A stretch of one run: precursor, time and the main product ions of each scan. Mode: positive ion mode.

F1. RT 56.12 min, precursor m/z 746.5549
183.9652:18
185.0112:3
577.4949:7
603.5308:9
604.5807:12
605.5222:100
606.4060:3
703.4840:2
728.6262:3

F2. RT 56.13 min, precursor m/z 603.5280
135.1220:7
137.1637:2
149.0748:7
151.1044:4
153.0908:3
163.1652:4
165.1006:4
177.2041:2
247.1664:20
265.1996:100
265.9959:3
321.2105:23
529.5319:19
547.5998:4
585.5724:2
603.5354:79

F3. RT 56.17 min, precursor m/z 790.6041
124.9991:3
184.0721:100
185.0757:38
186.0764:37
187.0801:9

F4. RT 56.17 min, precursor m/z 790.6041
184.0169:100
185.0080:45
186.0001:49
187.0126:15
188.0840:2
405.3091:2
506.5074:3
527.6409:2
605.5712:7
649.5884:21
731.6072:5
747.4757:14
772.6324:4

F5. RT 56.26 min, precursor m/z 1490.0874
604.6827:6
678.4325:6
679.5037:7
680.4100:9
703.6719:19
704.5712:100
718.6490:9
745.6763:10
746.6549:8
760.9490:6
786.6317:73
787.6467:23
800.7667:11
811.7775:8
812.6122:5
887.4727:5
969.8339:38
970.8385:25

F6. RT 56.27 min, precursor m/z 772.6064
183.9748:58
184.9570:11
185.9903:5
386.1862:4
414.2775:2
507.2594:4
603.6182:10
629.6134:6
630.6345:2
631.5516:28
648.5719:10
649.5158:9
713.5919:4
729.4814:100
730.2551:4
754.6123:3

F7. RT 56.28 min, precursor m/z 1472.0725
450.2848:17
497.3943:16
604.0266:16
666.3893:18
685.7432:34
686.5228:61
733.5961:22
735.6239:100
736.7405:24
737.6202:73
746.6794:15
748.6240:13
749.5726:37
751.8077:11
784.5416:20
869.7578:11
1085.9376:14
1412.9857:30

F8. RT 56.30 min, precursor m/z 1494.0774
706.5941:8
707.5701:26
708.7627:6
726.5822:6
734.5936:78
748.6745:12
760.5828:100
761.7182:5
768.5181:7
774.5150:10
786.7701:16
787.6196:18
788.7488:10
802.6460:5
819.8540:3
943.8564:6
969.7361:3
1435.1393:8

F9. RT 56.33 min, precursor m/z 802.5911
184.0039:81
198.0833:3
387.3044:29
388.2577:16
389.3045:7
414.3143:27
415.4083:7
416.3004:97
417.3303:3
518.4796:3
524.5203:4
618.5329:3
619.5530:5
661.6478:6
742.7572:9
743.5878:16
784.6112:100
785.5857:3

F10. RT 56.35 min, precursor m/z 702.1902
184.0721:3
223.0610:3
237.0778:100
238.0782:30
239.0744:35
311.0960:4
313.0940:2

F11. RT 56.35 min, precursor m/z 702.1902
206.9753:4
209.0553:4
237.0019:100
238.0191:30
239.0210:37
311.1387:10
312.0706:5
313.1015:10
355.0561:2
357.0371:4
385.1161:4
386.0667:3
387.0657:6
429.1578:2
431.0450:3
561.5932:4

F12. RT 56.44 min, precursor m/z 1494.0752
627.7854:5
708.6445:16
709.6369:5
734.6631:36
735.6755:100
736.6526:46
737.7572:4
748.6710:59
749.5759:9
750.8511:6
760.7220:32
761.6919:55
762.5452:37
788.8198:9
789.8580:5
820.7504:6
944.7216:10
1437.2078:14

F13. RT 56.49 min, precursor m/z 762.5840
184.0329:100
184.9863:29
186.0224:12

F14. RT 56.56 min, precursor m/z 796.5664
184.0010:19
627.5461:11
653.6243:6
654.6041:12
655.5795:100
656.4885:2

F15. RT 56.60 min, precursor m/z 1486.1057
603.5594:100
678.7166:6
688.5621:5
692.5738:11
702.6992:7
718.6584:17
719.6453:5
732.5002:4
744.7267:19
770.6181:80
784.7210:13
786.7411:16
810.8677:15
844.5560:6
901.8428:7
937.6593:5
953.9397:7
1398.7802:4

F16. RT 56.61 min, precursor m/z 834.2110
183.9859:100
207.0409:2
223.0563:3
267.0295:7
281.0291:6
340.9313:13
355.0162:38
371.0389:53
429.1411:34
445.0903:45
447.1232:5
503.0241:3
650.5500:4
651.6077:14
773.8231:6
774.5425:33
775.5417:69
815.9657:3

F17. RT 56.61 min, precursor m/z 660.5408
288.1932:2
305.2253:3
306.3025:2
337.2812:16
338.2757:32
339.2645:20
340.2820:3
361.3363:3
362.2370:5
363.2847:4
380.3002:2
625.5277:14
642.7354:7
643.5391:100
644.5233:3

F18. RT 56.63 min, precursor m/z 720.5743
184.0513:100
185.0119:34
186.0535:13
479.4278:5
480.3492:6
481.3733:2
482.4438:2
579.5388:2

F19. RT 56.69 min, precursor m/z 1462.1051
677.4677:21
703.7394:19
718.5751:27
719.6188:36
722.6691:18
733.7314:12
734.9416:15
744.7511:53
745.6612:100
758.7623:10
759.8856:10
760.8565:17
787.7334:32
901.6687:36
943.6628:29
1057.8588:23
1321.9067:16
1420.0549:11

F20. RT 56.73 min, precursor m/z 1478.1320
478.3490:3
692.6091:2
718.6302:87
719.5393:3
732.6658:11
759.7375:3
760.6074:100
774.6981:20
901.6758:3
943.6517:7
1419.1399:5

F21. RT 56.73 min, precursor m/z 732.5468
184.0130:100
385.2596:15
387.2364:13
591.5503:23
714.4811:3
715.6309:13

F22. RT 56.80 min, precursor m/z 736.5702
184.0721:100
185.0757:24
186.0763:11
736.5707:3

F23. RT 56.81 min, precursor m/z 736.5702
183.9865:100
184.9846:30
185.9811:14
719.5800:3

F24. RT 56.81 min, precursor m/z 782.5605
184.0365:67
599.5309:7
627.5930:100
628.5581:3
641.5859:40
723.5416:38
739.5032:5

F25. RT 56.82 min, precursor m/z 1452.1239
718.6135:100
719.6287:4
732.6832:14
733.9429:7
734.5925:93
735.2078:4
748.6305:15
901.8002:5
917.6205:9
1393.0068:5

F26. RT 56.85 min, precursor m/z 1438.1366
718.5837:57
719.5879:100
720.5875:54
732.6179:8
733.6385:13
734.6339:9
901.6448:3
902.7307:7
903.6763:4
1379.1700:5

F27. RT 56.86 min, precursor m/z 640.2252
207.0014:3
237.0489:100
237.7404:5
311.0818:17
355.1420:5
369.0984:2
371.0504:15
385.0941:8
459.1064:8
519.1060:3
533.1419:7

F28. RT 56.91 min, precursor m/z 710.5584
184.0198:4
310.2895:2
312.2390:8
362.0417:3
363.2583:18
364.2905:45
365.2606:29
366.2787:4
367.3971:4
385.3265:3
386.2744:7
387.3830:4
569.5297:4
601.5769:4
675.6932:9
692.5488:7
693.5698:100
694.4374:3

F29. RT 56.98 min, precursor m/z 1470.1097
603.6968:3
718.5995:6
720.6198:25
721.5834:2
722.6360:2
734.7672:61
735.5670:100
736.6285:58
737.3170:4
748.7155:6
749.6273:19
750.7316:14
751.7347:9
752.5513:3
902.5726:6
918.6954:14
919.7401:12
1411.2517:9

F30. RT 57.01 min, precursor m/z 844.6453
184.0830:18
659.6140:100
660.4205:2
703.5649:33
785.7108:5
786.6400:15
826.6520:26

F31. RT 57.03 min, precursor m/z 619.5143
492.4148:3
506.4178:5
507.4660:6
509.5575:3
520.4344:4
521.5186:5
526.4996:10
527.4634:15
534.4452:4
535.4537:6
544.4946:7
545.5124:12
549.4669:4
561.4990:3
563.5107:5
583.6388:3
600.5320:43
601.5101:100

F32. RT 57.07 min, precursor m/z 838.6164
184.0422:100
185.0425:18
186.0684:6
653.6818:17
697.6163:4

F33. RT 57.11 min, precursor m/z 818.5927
183.9921:100
508.4550:2
550.3438:16
633.6741:14
677.6384:11
758.5863:3
759.5806:8
760.6566:12
800.5657:8

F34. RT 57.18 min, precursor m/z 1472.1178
735.5736:31
736.6193:100
754.7162:20
766.5356:12
921.8298:5
936.9535:9
1454.2169:36

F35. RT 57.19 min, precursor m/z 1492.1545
706.5970:3
707.6069:5
718.5884:80
719.5680:76
732.6262:11
733.5934:9
745.7441:2
774.6089:83
775.6030:100
786.6543:7
787.7103:4
788.6100:9
789.7059:15
901.7250:4
902.7642:4
957.7435:6
958.7874:11
1434.1638:8

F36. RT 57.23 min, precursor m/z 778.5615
385.2580:15
386.2439:28
387.2511:20
388.3705:3
389.2875:37
390.2402:100
391.1113:3
392.2592:53
393.2598:85
394.2357:43
416.3429:3
637.6129:17
760.5283:38

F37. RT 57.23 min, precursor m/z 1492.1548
706.7029:4
718.5902:83
719.2687:3
732.6430:14
748.6859:3
774.6052:100
775.3242:2
786.6004:5
788.6478:16
901.6458:5
957.6786:9
1433.1063:6

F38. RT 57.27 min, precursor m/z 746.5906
184.0260:100
185.0387:26
186.0493:9
505.3760:5
506.4464:4
604.5522:4
605.5549:20

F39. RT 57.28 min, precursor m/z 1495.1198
718.6790:27
719.5842:27
720.5491:60
721.6473:78
734.5297:34
735.6674:31
760.5389:26
761.5775:48
774.6038:52
775.6805:100
776.7244:38
777.6291:31
788.7394:10
789.6027:17
904.7526:6
957.8250:10
958.7324:15
1436.2051:14

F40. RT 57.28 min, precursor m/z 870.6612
183.9608:3
190.1218:2
288.0720:33
685.6132:34
729.5835:100
811.6141:7
812.6892:14
852.6819:3

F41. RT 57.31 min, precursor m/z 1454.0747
706.5499:3
707.8102:3
718.6500:10
719.6473:16
720.6902:100
721.6276:97
732.7118:4
734.6746:73
735.6118:91
736.6523:17
737.7142:12
748.7104:10
749.6685:13
858.6259:2
904.7434:5
917.6942:12
918.6686:5
1396.0812:6

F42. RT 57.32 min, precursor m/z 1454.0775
718.6324:15
719.8547:33
720.6400:100
721.8319:4
732.5876:3
734.1422:6
734.7423:81
735.6219:45
736.6119:18
748.6432:8
903.7887:3
917.7308:11
919.7491:2

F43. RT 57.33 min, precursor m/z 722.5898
124.9990:2
184.0719:100
185.0755:27
186.0762:12

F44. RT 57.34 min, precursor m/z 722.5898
184.0257:100
185.0522:33
186.0873:15

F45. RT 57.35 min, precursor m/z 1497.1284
718.5460:9
720.6458:48
721.6494:80
722.6337:100
723.6193:20
735.5660:18
736.5725:25
748.5734:9
762.5367:19
764.5759:14
774.6013:34
775.6576:33
776.5486:89
777.6854:31
778.7205:15
905.8110:7
959.7944:9
1433.4033:8

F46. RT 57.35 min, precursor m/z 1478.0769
706.6836:5
718.6443:11
719.6202:17
720.6035:100
734.7614:18
735.6704:11
736.7454:5
744.6243:6
745.6356:9
746.6957:7
758.6942:3
759.7601:5
760.5837:58
761.6010:26
762.6071:13
774.6873:23
943.5964:10
1421.1848:8

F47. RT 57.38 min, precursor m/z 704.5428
95.0851:3
109.1000:2
184.0717:48
185.0754:3
266.2814:4
267.2851:4
313.2712:9
314.2750:11
315.2773:5
339.2868:55
340.2901:100
341.2932:65
364.2595:10
365.2621:16
366.2649:10
686.5326:2

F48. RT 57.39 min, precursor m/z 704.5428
183.9945:7
314.2859:3
339.2916:15
340.2625:30
341.3032:18
364.2167:62
365.2268:100
366.2180:57
390.2331:8
391.2603:15
392.2175:8
535.5644:5
685.6118:3
686.5419:28

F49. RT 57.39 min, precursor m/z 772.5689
184.0721:100
185.0755:12
186.0761:3
629.5450:3
630.5464:8
631.5528:55

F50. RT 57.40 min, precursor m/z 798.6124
184.0476:100
185.0569:20
185.9936:10
629.6272:3
655.6187:2
657.5753:22
675.5830:3
755.5472:40
756.6158:8
780.6996:11

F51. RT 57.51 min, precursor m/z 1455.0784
703.7194:25
720.7063:29
721.7437:96
722.6337:100
723.4833:47
734.6276:20
735.6971:45
736.7777:50
737.5911:42
750.5804:37
844.5460:15
904.6019:5
918.6709:11
919.9307:28
1398.1879:25

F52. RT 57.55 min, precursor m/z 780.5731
93.0692:4
95.0852:5
105.0695:3
107.0853:4
119.0842:3
121.1004:5
184.0719:75
292.2961:4
293.3003:6
389.3024:51
390.3057:100
391.3087:68
392.2813:10
415.3174:9
416.3213:20
417.3239:15
639.5673:7
762.5679:4

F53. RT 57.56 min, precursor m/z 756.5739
146.9806:28
157.9847:3
184.0720:100
242.8738:3
295.2334:3
342.7391:2
378.3220:3
442.9234:2
459.0576:3
551.5022:9
573.4811:21
602.2791:3
613.5482:4
615.5580:72
697.4760:10
707.0266:3

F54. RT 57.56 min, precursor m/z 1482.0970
720.6888:96
721.6200:100
722.6503:43
734.7008:30
735.7115:15
736.5848:8
746.6559:10
747.7006:19
748.7542:20
760.6490:24
761.7322:72
762.6697:69
763.5162:5
775.6228:10
776.6722:5
944.6376:9
945.6646:9
1423.4633:12

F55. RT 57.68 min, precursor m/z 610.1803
149.0440:21
167.0544:9
221.0829:32
225.0412:4
239.0934:23
266.9972:3
268.9763:3
281.0495:14
285.0080:55
299.0599:31
344.9745:10
355.0677:100
373.0782:2
400.9820:13
415.0344:9
418.9925:12

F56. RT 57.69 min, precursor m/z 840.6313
184.0343:100
185.0166:29
186.0179:10
655.6296:5

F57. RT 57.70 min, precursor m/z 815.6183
124.9991:4
184.0721:100
185.0757:32
186.0764:20
187.0799:2

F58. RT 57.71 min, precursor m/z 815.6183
184.0523:100
185.0355:34
186.0152:20
186.9764:3

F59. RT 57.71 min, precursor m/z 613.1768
149.0438:32
221.0828:27
222.0833:21
223.0789:20
239.0926:19
285.0077:33
286.0078:39
287.0047:36
288.0055:20
299.0600:18
300.0597:23
301.0569:22
302.0573:15
355.0675:42
356.0679:73
357.0653:98
358.0653:100
403.9793:14

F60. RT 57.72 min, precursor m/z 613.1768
221.0406:7
222.0569:5
224.0589:3
281.0831:4
282.0703:5
283.0869:4
284.0258:4
355.0536:35
356.0496:75
357.0638:93
358.0392:100
358.7517:4
372.0805:6
373.1850:5
374.0762:6
418.0933:2
580.1249:13
596.1345:10

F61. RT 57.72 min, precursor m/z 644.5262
288.3149:3
339.2356:4
340.3543:3
363.2881:3
478.4708:3
518.4370:5
532.5686:5
534.4061:5
546.4684:8
552.5112:20
560.5554:6
570.5029:9
574.5725:4
586.5558:3
588.4428:6
608.6190:3
626.5463:100
627.4442:3

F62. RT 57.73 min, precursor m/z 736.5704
124.9989:3
184.0720:100
185.0756:24
186.0762:11

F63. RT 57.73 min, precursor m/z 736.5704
183.9972:100
184.9798:30
185.9839:14
719.5847:2

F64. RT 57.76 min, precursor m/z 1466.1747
719.6501:3
720.5649:99
721.5936:6
722.5322:3
734.5793:16
745.6633:3
746.5931:100
747.5176:8
748.6006:3
760.5796:16
903.6547:6
929.7009:7
1407.1552:7

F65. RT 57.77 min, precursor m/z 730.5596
92.1107:2
95.0850:3
109.1007:2
124.9983:2
135.1163:4
184.0719:100
206.8524:2
292.2976:5
293.3018:5
339.2870:32
340.2900:48
341.2935:31
390.2738:4
391.2787:7
392.2800:4
473.7129:2
650.6385:2

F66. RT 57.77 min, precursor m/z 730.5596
183.9893:7
339.2537:15
340.2539:23
341.2377:15
364.2487:2
365.3137:5
366.2695:3
390.2460:62
391.2495:100
392.2465:68
561.5437:9
589.5919:5
712.5381:37

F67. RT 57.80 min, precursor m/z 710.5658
292.2447:13
321.2214:3
337.2159:18
339.2073:6
363.3190:4
365.3171:2
387.2307:5
413.2925:7
564.6866:2
675.5273:10
693.5375:100
710.5587:14

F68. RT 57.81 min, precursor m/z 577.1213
132.9852:2
221.1078:61
222.1552:2
239.1233:10
247.2419:5
265.2589:8
281.1115:39
295.1635:4
298.9588:2
335.2980:2
355.1066:100
415.1129:56
489.1517:32
517.5253:3
518.4938:3
558.5682:19
559.6547:10

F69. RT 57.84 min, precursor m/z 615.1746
221.0685:4
223.0903:6
224.0925:3
282.0591:3
282.9865:4
284.0021:4
355.1389:9
356.1083:20
357.0052:67
358.0497:100
359.0098:68
360.0067:54
373.1305:4
374.1090:7
375.1428:5
376.1118:4
582.1782:12
598.0982:9

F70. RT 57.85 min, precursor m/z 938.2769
124.9993:4
149.0435:5
156.0711:2
184.0719:100
237.0778:18
281.0478:6
285.0078:15
288.1330:18
299.0595:14
309.7462:2
341.0164:7
342.3845:3
355.0672:23
359.0265:18
465.9837:2
551.4771:3
613.9223:2
905.0311:2

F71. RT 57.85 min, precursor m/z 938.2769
266.9307:6
280.9909:12
288.1235:4
340.9619:17
355.0228:57
371.0792:13
429.0764:100
445.0980:16
503.1442:13
519.1031:10
577.1633:3
593.0590:2
651.1369:5
878.7200:3
887.3524:2
888.4901:11
889.1877:57
903.2074:25

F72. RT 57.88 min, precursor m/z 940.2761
281.0888:11
341.0139:22
355.0334:47
356.0019:30
357.0927:37
371.0772:15
373.1759:12
428.9982:72
430.0672:52
431.1260:56
445.2018:22
446.2509:16
447.1158:10
505.1116:12
746.7926:11
890.0692:12
891.1726:100
905.2732:63

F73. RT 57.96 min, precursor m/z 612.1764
149.0438:18
221.0826:28
223.0785:12
239.0933:21
241.0889:7
281.0479:11
285.0078:29
286.0071:13
287.0045:19
299.0602:20
300.0590:8
301.0560:16
355.0675:62
356.0680:39
357.0655:100
402.9797:13
417.0320:9
420.9898:10

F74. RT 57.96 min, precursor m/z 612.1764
221.0784:5
222.1854:3
223.0426:4
266.9329:2
269.0406:2
281.0246:6
282.1418:2
283.0896:5
355.0867:58
356.1267:39
357.0594:100
358.0154:4
371.1855:3
373.0186:7
579.1158:7
595.1483:7

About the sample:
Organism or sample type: Mus musculus
Study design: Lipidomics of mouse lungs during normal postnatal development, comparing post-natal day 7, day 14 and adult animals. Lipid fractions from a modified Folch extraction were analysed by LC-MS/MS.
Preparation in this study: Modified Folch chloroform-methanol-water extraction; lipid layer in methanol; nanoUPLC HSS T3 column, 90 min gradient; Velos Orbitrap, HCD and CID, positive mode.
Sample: material: lung; strain: C57BL/6J; method: LC-MS/MS lipidomics, HSS T3 column, Velos Orbitrap, positive mode
Project: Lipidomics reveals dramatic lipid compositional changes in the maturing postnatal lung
